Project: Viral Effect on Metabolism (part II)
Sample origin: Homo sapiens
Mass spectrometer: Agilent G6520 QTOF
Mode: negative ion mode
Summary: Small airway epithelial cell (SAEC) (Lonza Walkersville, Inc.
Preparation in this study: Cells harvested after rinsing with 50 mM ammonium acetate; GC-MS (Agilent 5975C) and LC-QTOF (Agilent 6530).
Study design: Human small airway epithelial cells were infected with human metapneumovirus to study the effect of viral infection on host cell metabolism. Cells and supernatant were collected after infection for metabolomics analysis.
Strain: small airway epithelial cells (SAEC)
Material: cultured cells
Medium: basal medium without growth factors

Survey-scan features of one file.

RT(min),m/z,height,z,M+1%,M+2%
5.23,293.096,3.0e3,-,-,-
5.23,286.102,2.1e3,-,-,-
5.23,774.558,1.9e3,1,59,-
5.23,242.079,1.7e3,-,-,-
5.23,265.148,1.4e3,-,-,-
5.23,237.090,1.1e3,-,-,-
5.25,274.055,2.5e3,-,-,-
5.25,242.075,1.2e3,-,-,-
5.25,276.047,1.0e3,-,-,-
5.25,265.045,9.9e2,-,-,-
5.26,325.020,2.0e3,-,-,-
5.26,307.011,9.6e2,-,-,-
5.28,772.546,1.8e3,1,56,-
5.28,345.089,1.6e3,-,-,-
5.30,248.048,1.3e3,-,-,-
5.30,275.102,1.2e3,-,-,-
5.30,701.511,1.1e3,1,66,-
5.30,341.029,1.1e3,-,-,-
5.30,327.014,1.0e3,-,-,-
5.30,244.987,9.7e2,-,-,-
5.31,282.084,3.0e3,-,-,-
5.31,127.051,2.7e3,-,-,-
5.31,826.500,2.0e3,-,-,-
5.31,394.975,1.6e3,-,-,-
5.31,480.969,1.2e3,-,-,-
5.33,809.513,2.6e3,-,-,-
5.33,318.095,1.4e3,-,-,-
5.33,770.531,1.2e3,-,-,-
5.36,339.033,2.1e3,-,-,-
5.36,405.104,9.9e2,-,-,-
5.41,747.534,2.0e3,-,-,-
5.41,794.948,1.9e3,-,-,-
5.41,824.486,1.8e3,1,46,-
5.41,694.955,1.4e3,-,-,-
5.41,130.082,1.3e3,-,-,-
5.41,806.493,1.3e3,-,-,-
5.41,241.044,1.2e3,-,-,-
5.43,230.987,3.2e3,-,-,-
5.43,115.042,2.7e3,-,-,-
5.43,279.081,2.6e3,-,-,-
